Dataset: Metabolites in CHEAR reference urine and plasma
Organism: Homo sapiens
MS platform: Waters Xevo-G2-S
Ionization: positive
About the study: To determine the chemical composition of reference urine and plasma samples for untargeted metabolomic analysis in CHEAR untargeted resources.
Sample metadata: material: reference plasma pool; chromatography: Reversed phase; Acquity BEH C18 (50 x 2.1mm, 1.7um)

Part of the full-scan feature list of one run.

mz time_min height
462.320 7.32 2.8e2
302.083 7.32 1.6e2
343.213 7.32 1.1e2
301.097 7.34 3.0e2
124.082 7.34 2.2e2
680.203 7.34 1.4e2
615.220 7.35 3.8e2
309.084 7.35 3.1e2
303.138 7.35 2.0e2
279.266 7.35 1.9e2
171.149 7.35 1.8e2
548.381 7.37 2.5e2
279.248 7.37 2.4e2
680.303 7.37 2.1e2
149.377 7.37 1.3e2
143.070 7.37 1.1e2
144.067 7.39 1.2e2
112.017 7.39 1.0e2
304.237 7.40 2.9e2
224.122 7.40 1.1e2
119.065 7.42 3.2e2
490.329 7.42 2.8e2
161.084 7.42 1.5e2
149.027 7.42 1.2e2
338.235 7.42 8.3e1
681.252 7.44 2.6e2
495.266 7.44 2.2e2
369.115 7.44 2.0e2
366.399 7.44 1.7e2
417.208 7.44 1.5e2
367.113 7.44 1.2e2
171.157 7.44 1.1e2
194.119 7.46 3.7e2
419.278 7.46 3.6e2
503.390 7.46 2.8e2
652.205 7.46 2.8e2
370.302 7.46 2.8e2
365.298 7.46 2.8e2
490.297 7.46 1.9e2
343.197 7.46 1.9e2
